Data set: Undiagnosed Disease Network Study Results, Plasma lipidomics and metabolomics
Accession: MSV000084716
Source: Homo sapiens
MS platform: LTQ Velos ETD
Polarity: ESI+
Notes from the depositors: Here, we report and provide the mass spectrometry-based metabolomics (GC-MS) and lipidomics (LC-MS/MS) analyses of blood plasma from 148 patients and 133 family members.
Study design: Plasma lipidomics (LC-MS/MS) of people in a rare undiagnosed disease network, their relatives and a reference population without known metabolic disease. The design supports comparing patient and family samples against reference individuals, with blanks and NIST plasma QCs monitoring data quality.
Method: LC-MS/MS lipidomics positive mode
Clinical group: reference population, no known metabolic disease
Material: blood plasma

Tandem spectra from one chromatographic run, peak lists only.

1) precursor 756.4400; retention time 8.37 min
> 756.446 21
> 746.949 8
> 697.393 15
> 669.332 100
> 613.269 43
> 557.201 10
> 476.873 33
> 369.182 13
> 184.074 38
> 104.106 7

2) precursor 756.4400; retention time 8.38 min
> 747.265 13
> 739.520 10
> 738.463 13
> 721.433 5
> 713.588 6
> 698.506 5
> 697.516 8
> 696.510 4
> 669.347 100
> 636.129 8

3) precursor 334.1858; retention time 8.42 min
> 317.158 100
> 316.217 72
> 299.000 27
> 171.087 37
> 169.114 23
> 157.148 28
> 115.141 21
> 113.120 25
> 101.129 23
> 97.079 40

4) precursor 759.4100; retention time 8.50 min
> 702.363 11
> 701.359 36
> 479.869 3
> 478.867 3
> 402.213 17
> 401.209 100
> 371.199 5
> 301.157 3
> 245.094 11
> 241.063 7

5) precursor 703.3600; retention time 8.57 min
> 403.216 25
> 402.213 100
> 401.210 72
> 247.100 4
> 246.098 26
> 245.094 47
> 242.066 14
> 241.063 27
> 190.035 6
> 189.031 22

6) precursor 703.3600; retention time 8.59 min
> 647.364 3
> 646.379 7
> 403.167 21
> 402.222 100
> 401.334 72
> 372.230 3
> 371.234 2
> 245.116 4
> 241.104 3
> 189.045 3

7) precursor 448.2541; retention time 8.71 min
> 431.273 100
> 430.438 57
> 429.449 28
> 413.269 24
> 371.219 17
> 318.219 22
> 169.092 22
> 141.172 13
> 115.083 15
> 97.060 13

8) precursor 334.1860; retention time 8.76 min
> 317.147 100
> 316.159 57
> 215.229 24
> 171.165 26
> 169.178 16
> 157.150 16
> 115.079 27
> 113.052 17
> 101.041 23
> 97.087 32

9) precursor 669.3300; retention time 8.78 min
> 669.333 88
> 614.276 6
> 613.270 100
> 557.208 34
> 370.187 2
> 369.183 59
> 313.121 12
> 283.110 5
> 245.094 3
> 181.026 5

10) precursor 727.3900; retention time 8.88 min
> 710.705 39
> 709.686 67
> 708.750 37
> 669.546 99
> 667.556 100
> 613.456 33
> 597.369 67
> 539.459 42
> 465.392 33
> 295.234 31

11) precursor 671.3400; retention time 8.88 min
> 615.277 58
> 614.273 93
> 559.213 34
> 558.210 62
> 371.189 32
> 370.187 100
> 369.183 74
> 314.124 30
> 313.120 31
> 181.026 33

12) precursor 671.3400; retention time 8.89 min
> 639.351 2
> 615.229 43
> 614.356 100
> 613.449 14
> 593.356 4
> 559.238 3
> 558.238 5
> 370.208 5
> 369.202 4

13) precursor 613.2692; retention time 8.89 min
> 613.270 36
> 557.208 81
> 501.144 9
> 369.183 28
> 313.120 100
> 283.110 13
> 245.094 9
> 227.047 5
> 189.031 5
> 181.026 7

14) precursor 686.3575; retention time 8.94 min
> 669.571 100
> 668.664 15
> 667.643 3
> 651.515 9
> 641.565 3
> 626.469 2
> 556.425 5
> 496.366 3
> 459.391 4
> 431.193 3

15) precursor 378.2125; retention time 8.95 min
> 361.255 98
> 360.274 100
> 343.166 36
> 318.114 35
> 195.150 31
> 157.143 55
> 141.138 35
> 115.031 36
> 113.136 32
> 99.107 59

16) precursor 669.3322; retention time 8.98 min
> 669.333 43
> 613.270 96
> 557.208 59
> 501.145 4
> 383.199 4
> 369.183 100
> 313.121 32
> 283.110 11
> 245.094 7
> 181.026 19

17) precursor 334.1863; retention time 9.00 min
> 317.181 100
> 316.268 44
> 215.226 16
> 169.121 27
> 157.112 16
> 115.136 14
> 113.116 11
> 101.035 18
> 99.135 11
> 97.052 23

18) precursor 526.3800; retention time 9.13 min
> 508.403 80
> 507.449 100
> 506.537 4
> 186.065 5
> 185.071 10
> 184.070 32

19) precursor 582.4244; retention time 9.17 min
> 565.461 69
> 564.776 12
> 555.559 2
> 552.508 3
> 547.431 2
> 526.167 5
> 524.397 100
> 283.239 20

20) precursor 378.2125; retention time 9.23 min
> 361.277 100
> 360.312 87
> 359.437 28
> 343.213 26
> 248.211 23
> 157.113 40
> 141.076 24
> 115.115 41
> 113.116 39
> 111.049 20

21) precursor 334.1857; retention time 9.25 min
> 317.164 100
> 316.271 57
> 215.207 32
> 171.071 24
> 169.180 22
> 157.124 24
> 149.038 23
> 113.138 18
> 101.139 27
> 97.134 36

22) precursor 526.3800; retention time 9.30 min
> 526.384 11
> 509.450 12
> 508.447 100
> 507.451 19
> 506.465 4
> 186.073 4
> 185.063 7
> 184.054 18

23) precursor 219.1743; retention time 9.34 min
> 203.108 48
> 201.172 100
> 191.171 27
> 178.022 14
> 177.096 71
> 175.145 17
> 173.159 36
> 163.101 19
> 161.135 23
> 159.032 86

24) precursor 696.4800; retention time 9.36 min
> 679.487 73
> 678.525 17
> 664.532 100
> 661.457 6
> 638.442 64
> 637.598 13
> 636.496 6
> 566.387 5
> 311.345 6
> 309.235 5

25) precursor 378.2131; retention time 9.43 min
> 361.206 93
> 360.294 100
> 359.432 26
> 343.289 19
> 318.302 19
> 248.211 23
> 157.078 46
> 115.051 36
> 99.132 42
> 97.055 26

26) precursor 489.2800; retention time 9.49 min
> 480.928 27
> 472.388 39
> 471.375 100
> 470.448 11
> 454.344 13
> 445.292 31
> 443.398 11
> 429.273 23
> 401.306 18
> 359.200 11

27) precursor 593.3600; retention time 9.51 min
> 575.482 11
> 574.589 2
> 537.345 12
> 535.442 2
> 533.462 4
> 476.002 2
> 475.318 100
> 463.305 2
> 419.249 40
> 363.196 7

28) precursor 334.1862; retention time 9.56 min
> 317.196 100
> 316.326 46
> 299.276 22
> 215.247 25
> 171.092 23
> 169.193 23
> 157.176 13
> 149.144 14
> 115.097 19
> 101.125 25

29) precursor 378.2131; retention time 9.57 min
> 361.295 81
> 360.251 100
> 343.224 33
> 318.188 29
> 157.090 31
> 115.132 24
> 113.146 25
> 111.151 25
> 99.054 44
> 97.126 32

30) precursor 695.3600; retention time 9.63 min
> 678.384 33
> 677.470 100
> 676.821 28
> 637.423 45
> 635.274 86
> 565.263 51
> 507.263 22
> 493.244 22
> 463.232 23
> 453.158 28

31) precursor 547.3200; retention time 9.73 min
> 538.796 10
> 530.331 43
> 529.419 100
> 528.601 17
> 511.384 13
> 503.328 13
> 489.294 14
> 487.263 30
> 459.312 15
> 417.257 24

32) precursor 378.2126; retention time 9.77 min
> 361.224 100
> 360.332 96
> 359.377 24
> 318.252 32
> 248.168 31
> 157.079 39
> 123.114 18
> 115.078 29
> 113.037 26
> 99.128 43

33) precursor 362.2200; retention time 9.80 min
> 345.198 100
> 344.414 45
> 343.392 8
> 327.154 16
> 302.205 13
> 157.174 10
> 123.093 8
> 113.053 17
> 99.078 13
> 97.062 15

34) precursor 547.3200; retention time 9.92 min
> 530.422 45
> 529.447 100
> 528.558 21
> 512.302 9
> 511.370 11
> 503.289 9
> 489.400 16
> 487.335 31
> 459.313 12
> 417.275 17

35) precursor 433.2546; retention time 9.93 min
> 416.206 70
> 415.336 100
> 414.448 11
> 398.280 8
> 397.254 13
> 377.211 36
> 375.147 11
> 373.190 19
> 320.907 9
> 283.257 13

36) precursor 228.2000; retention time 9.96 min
> 211.193 100
> 210.188 24
> 193.168 84
> 175.161 42
> 170.110 9
> 169.153 3
> 168.044 3
> 151.180 3
> 129.137 3
> 95.052 2

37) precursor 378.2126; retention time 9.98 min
> 361.134 95
> 360.257 100
> 343.140 23
> 318.302 33
> 248.224 20
> 157.109 33
> 141.137 22
> 113.051 25
> 99.037 49
> 97.123 27

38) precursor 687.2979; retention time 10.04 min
> 687.299 24
> 631.236 100
> 575.173 76
> 519.111 14
> 387.149 65
> 331.087 23
> 239.048 2
> 198.993 18

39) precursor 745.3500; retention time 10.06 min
> 687.299 100
> 631.236 72
> 575.172 10
> 562.414 7
> 387.151 14
> 195.099 9
> 185.077 11
> 184.074 98
> 133.086 14
> 123.042 12

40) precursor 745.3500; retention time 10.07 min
> 728.711 17
> 727.628 36
> 726.905 6
> 687.354 100
> 685.458 6
> 657.439 3
> 615.611 5
> 184.022 8

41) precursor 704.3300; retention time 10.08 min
> 185.077 9
> 184.074 100
> 177.112 19
> 155.099 4
> 133.086 50
> 131.070 3
> 124.081 3
> 117.091 5
> 102.068 8
> 97.102 3

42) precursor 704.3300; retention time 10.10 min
> 696.107 26
> 695.347 100
> 687.306 93
> 685.682 4
> 673.350 3
> 669.472 4
> 570.057 3
> 569.138 7
> 356.157 3
> 184.047 8

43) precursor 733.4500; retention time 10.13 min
> 724.840 16
> 716.582 100
> 715.724 47
> 698.616 29
> 688.438 74
> 673.440 41
> 635.617 30
> 604.522 13
> 603.400 33
> 545.448 16

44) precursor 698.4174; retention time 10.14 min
> 642.992 2
> 642.385 100
> 586.332 7
> 508.325 32
> 452.237 14
> 191.154 4

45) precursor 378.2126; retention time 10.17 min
> 361.179 100
> 360.252 98
> 359.340 26
> 318.193 45
> 157.195 54
> 123.105 30
> 115.081 30
> 113.112 35
> 111.080 29
> 99.044 65

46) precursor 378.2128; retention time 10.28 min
> 361.279 84
> 360.330 100
> 359.348 28
> 157.172 37
> 123.154 19
> 115.053 35
> 113.094 24
> 101.020 31
> 99.039 47
> 97.132 29

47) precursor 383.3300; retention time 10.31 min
> 383.327 100
> 365.253 11
> 347.267 1
> 337.255 1
> 323.196 3
> 309.196 1
> 295.151 2
> 253.122 2
> 137.117 1
> 123.068 1

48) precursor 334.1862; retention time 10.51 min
> 317.216 100
> 316.255 65
> 299.200 20
> 171.089 27
> 169.177 31
> 115.134 25
> 113.147 25
> 109.042 21
> 99.087 25
> 97.089 37

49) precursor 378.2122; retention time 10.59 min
> 361.177 91
> 360.268 100
> 359.405 26
> 248.046 31
> 157.120 39
> 141.134 24
> 123.130 25
> 113.062 29
> 99.036 56
> 97.020 38

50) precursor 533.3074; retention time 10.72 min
> 524.822 54
> 516.412 31
> 515.494 100
> 514.679 12
> 498.352 10
> 497.482 19
> 475.321 10
> 473.286 22
> 445.472 9
> 403.397 11

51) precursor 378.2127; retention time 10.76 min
> 361.287 100
> 360.333 97
> 318.244 31
> 248.254 28
> 157.198 45
> 141.177 32
> 115.092 37
> 113.053 38
> 101.100 29
> 99.085 55

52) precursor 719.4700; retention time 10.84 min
> 193.150 13
> 192.147 56
> 191.143 77
> 185.077 6
> 184.074 100
> 163.149 3
> 150.100 3
> 149.096 5
> 136.084 5
> 135.081 9

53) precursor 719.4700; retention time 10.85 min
> 702.461 100
> 701.670 20
> 700.585 3
> 646.388 18
> 645.485 4
> 589.354 2
> 534.223 2
> 533.322 3
> 191.091 3
> 184.054 3

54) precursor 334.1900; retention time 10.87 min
> 317.277 100
> 316.284 33
> 299.328 15
> 215.213 8
> 169.152 9
> 157.097 10
> 149.057 8
> 113.041 11
> 101.057 9
> 99.077 9

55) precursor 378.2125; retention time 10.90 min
> 361.206 95
> 360.256 100
> 317.944 34
> 248.146 30
> 157.074 47
> 123.072 34
> 115.100 41
> 113.005 38
> 99.010 50
> 97.060 39

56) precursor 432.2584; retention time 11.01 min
> 416.256 67
> 415.432 100
> 414.688 11
> 398.259 8
> 397.406 10
> 375.414 8
> 373.195 18
> 323.025 8
> 313.291 21
> 312.344 8

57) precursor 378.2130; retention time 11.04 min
> 361.263 99
> 360.302 100
> 343.124 23
> 248.129 33
> 157.032 43
> 115.049 27
> 113.050 45
> 111.047 34
> 99.032 51
> 97.099 32

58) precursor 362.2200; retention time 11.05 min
> 345.138 100
> 344.385 44
> 327.217 12
> 302.119 14
> 157.011 13
> 132.167 8
> 123.063 8
> 113.035 11
> 111.116 8
> 99.053 21

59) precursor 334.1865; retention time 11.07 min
> 317.189 100
> 316.248 55
> 299.243 18
> 274.143 18
> 171.137 18
> 169.102 18
> 156.968 20
> 101.066 24
> 99.108 18
> 97.085 25

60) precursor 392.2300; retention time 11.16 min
> 303.771 6
> 168.039 7
> 167.033 14
> 150.027 58
> 149.023 100
> 141.090 6
> 115.075 9
> 113.060 11
> 99.044 13
> 97.064 11

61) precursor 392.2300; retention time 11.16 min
> 375.187 60
> 374.265 61
> 357.307 25
> 280.223 71
> 279.254 50
> 262.096 22
> 157.176 21
> 150.024 45
> 148.987 100
> 113.055 49

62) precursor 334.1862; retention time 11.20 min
> 317.186 100
> 316.251 56
> 299.230 20
> 215.189 19
> 171.180 23
> 169.101 18
> 157.107 20
> 115.146 20
> 113.127 15
> 101.064 24

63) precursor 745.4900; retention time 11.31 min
> 728.549 34
> 727.940 33
> 726.891 5
> 685.498 5
> 672.425 9
> 671.593 4
> 657.472 3
> 615.377 5
> 219.125 100
> 203.076 5

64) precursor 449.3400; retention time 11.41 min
> 432.366 19
> 431.389 100
> 413.417 13
> 403.352 14
> 391.360 13
> 389.299 24
> 387.390 11
> 361.353 18
> 335.194 17
> 319.240 11

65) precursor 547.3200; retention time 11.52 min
> 530.481 49
> 529.526 100
> 528.807 30
> 503.444 14
> 502.461 23
> 501.392 19
> 489.370 26
> 487.379 29
> 459.359 20
> 417.310 24

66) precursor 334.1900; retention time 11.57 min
> 317.229 100
> 316.284 58
> 299.278 23
> 171.126 25
> 169.156 27
> 167.162 18
> 149.174 19
> 115.095 25
> 101.130 31
> 97.067 23

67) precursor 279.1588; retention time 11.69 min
> 261.152 100
> 243.160 14
> 233.156 13
> 221.118 10
> 219.096 12
> 205.168 7
> 191.159 10
> 167.011 70
> 149.018 21
> 123.125 8

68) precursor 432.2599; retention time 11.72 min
> 416.250 69
> 415.362 100
> 414.373 10
> 398.290 10
> 397.315 12
> 389.156 9
> 387.388 10
> 375.242 9
> 373.143 20
> 345.161 15

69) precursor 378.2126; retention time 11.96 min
> 378.217 100
> 361.174 41
> 360.293 54
> 343.211 11
> 248.234 9
> 156.992 24
> 123.085 16
> 115.042 11
> 99.084 23
> 97.097 16

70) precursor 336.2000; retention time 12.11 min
> 319.332 100
> 318.269 5
> 301.317 32
> 280.313 4
> 266.215 4
> 240.232 5
> 226.284 4
> 212.268 3
> 198.204 5
> 170.222 3

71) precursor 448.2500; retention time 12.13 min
> 431.205 100
> 430.354 43
> 413.125 39
> 318.184 30
> 290.187 13
> 169.072 20
> 157.045 15
> 115.124 12
> 109.071 13
> 99.038 13

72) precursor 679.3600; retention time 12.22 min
> 671.549 16
> 662.565 83
> 661.621 100
> 621.375 29
> 619.338 50
> 579.401 16
> 549.491 60
> 547.356 28
> 435.342 16
> 391.322 17

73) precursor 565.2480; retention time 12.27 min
> 548.366 4
> 547.407 10
> 509.221 100
> 453.237 6
> 335.205 20
> 279.099 7
> 271.194 10
> 241.205 5
> 215.247 4

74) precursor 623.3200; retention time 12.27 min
> 623.318 100
> 566.252 3
> 435.161 11
> 434.158 58
> 433.155 37
> 378.096 6
> 377.092 7
> 244.998 6
> 148.120 4
> 147.117 7

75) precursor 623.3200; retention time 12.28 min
> 567.340 100
> 566.360 61
> 565.387 10
> 511.257 25
> 510.294 23
> 434.236 17
> 433.219 11
> 336.199 11
> 335.211 9
> 272.238 14

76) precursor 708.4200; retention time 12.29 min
> 691.489 82
> 690.550 100
> 689.579 26
> 673.381 33
> 664.421 24
> 650.390 35
> 648.444 39
> 647.621 27
> 621.392 39
> 578.437 33

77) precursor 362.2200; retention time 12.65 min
> 345.208 100
> 344.300 33
> 327.154 12
> 306.148 15
> 305.156 12
> 157.024 11
> 115.078 9
> 113.130 10
> 111.153 7
> 99.110 14

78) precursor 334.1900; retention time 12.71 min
> 317.296 100
> 299.277 10
> 274.070 16
> 215.208 21
> 171.164 24
> 169.164 19
> 167.196 9
> 157.047 27
> 149.060 19
> 113.129 28

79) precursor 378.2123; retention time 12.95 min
> 361.213 78
> 360.275 100
> 359.422 26
> 318.067 25
> 248.214 28
> 157.155 34
> 114.998 24
> 113.014 27
> 99.032 54
> 97.050 34

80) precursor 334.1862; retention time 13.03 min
> 317.231 100
> 316.245 45
> 299.250 21
> 171.158 25
> 169.137 17
> 157.134 22
> 155.195 12
> 115.096 12
> 113.074 11
> 99.124 16

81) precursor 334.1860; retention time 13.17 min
> 317.248 100
> 316.241 62
> 299.242 17
> 215.250 20
> 171.143 32
> 169.097 17
> 157.132 32
> 149.096 20
> 101.055 28
> 96.939 25

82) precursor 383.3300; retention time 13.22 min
> 383.325 100
> 365.245 11
> 347.228 2
> 337.332 1
> 323.199 4
> 309.257 1
> 295.135 3
> 253.129 3
> 137.065 1
> 123.150 1

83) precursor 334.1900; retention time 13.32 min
> 317.146 100
> 316.277 56
> 215.237 21
> 171.060 26
> 167.133 22
> 115.099 17
> 113.069 21
> 109.108 20
> 101.117 23
> 97.128 20

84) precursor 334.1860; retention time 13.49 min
> 317.128 100
> 316.292 90
> 299.219 20
> 215.160 25
> 171.155 28
> 169.150 22
> 157.103 20
> 115.046 26
> 101.093 21
> 97.090 30

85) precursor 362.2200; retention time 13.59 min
> 345.167 100
> 344.333 39
> 327.146 12
> 302.179 11
> 243.266 11
> 157.051 16
> 123.108 11
> 101.123 13
> 99.048 16
> 97.059 16

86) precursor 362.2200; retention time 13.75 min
> 345.176 100
> 344.337 38
> 327.186 10
> 215.197 7
> 157.012 15
> 133.157 8
> 123.146 11
> 115.092 9
> 113.139 17
> 111.102 6

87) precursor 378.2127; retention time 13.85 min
> 361.195 90
> 360.300 100
> 318.326 28
> 248.132 21
> 157.057 42
> 141.067 23
> 123.120 21
> 115.117 36
> 113.062 27
> 99.062 54

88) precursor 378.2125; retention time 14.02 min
> 361.130 88
> 360.223 100
> 359.188 23
> 318.138 29
> 157.104 34
> 141.085 21
> 115.038 37
> 113.032 22
> 98.946 38
> 97.012 26

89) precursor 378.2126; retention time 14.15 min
> 361.202 74
> 360.240 100
> 359.383 21
> 248.154 21
> 157.112 34
> 123.075 25
> 115.119 38
> 101.025 30
> 99.108 44
> 97.123 32

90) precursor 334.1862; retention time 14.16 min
> 317.138 100
> 316.206 69
> 298.693 19
> 274.263 21
> 215.037 21
> 171.176 29
> 157.120 17
> 113.115 21
> 99.053 19
> 97.065 26

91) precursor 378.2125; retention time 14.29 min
> 361.216 100
> 360.293 86
> 359.252 22
> 248.104 28
> 157.147 33
> 115.098 28
> 113.062 27
> 101.103 24
> 99.073 48
> 97.103 33

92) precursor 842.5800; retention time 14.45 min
> 833.696 76
> 825.768 95
> 806.670 81
> 783.503 75
> 754.708 76
> 737.196 76
> 633.564 100
> 604.549 85
> 468.307 74
> 343.361 83

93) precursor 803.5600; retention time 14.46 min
> 786.643 62
> 785.889 35
> 784.886 4
> 730.472 15
> 729.358 6
> 221.156 19
> 220.176 78
> 219.168 100
> 204.167 5
> 203.100 6

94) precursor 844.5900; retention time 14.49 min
> 826.767 78
> 826.001 26
> 809.370 37
> 785.503 100
> 784.106 35
> 759.448 40
> 756.283 23
> 716.625 21
> 714.805 31
> 264.292 25

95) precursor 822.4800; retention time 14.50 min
> 813.395 4
> 804.818 8
> 804.167 5
> 766.648 5
> 763.654 9
> 762.448 4
> 604.361 100
> 386.177 11
> 184.104 4

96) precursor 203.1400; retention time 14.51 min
> 185.151 76
> 184.194 14
> 175.179 62
> 162.048 42
> 161.077 81
> 159.175 13
> 157.046 28
> 145.063 35
> 143.128 100
> 95.097 15

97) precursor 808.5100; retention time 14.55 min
> 590.396 19
> 589.412 100
> 588.452 42
> 372.229 4
> 371.212 25
> 370.229 35
> 241.214 5

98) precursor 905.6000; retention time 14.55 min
> 663.498 5
> 645.486 32
> 623.505 21
> 415.223 2
> 283.019 100
> 265.009 2

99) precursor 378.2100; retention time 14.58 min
> 361.179 80
> 360.247 100
> 359.420 31
> 318.140 32
> 248.221 33
> 157.052 54
> 115.111 39
> 113.149 25
> 99.012 44
> 97.058 35

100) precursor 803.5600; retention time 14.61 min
> 548.305 3
> 418.315 3
> 363.060 4
> 229.252 3
> 222.793 3
> 221.181 20
> 220.178 80
> 219.175 100
> 184.074 30
> 175.997 3
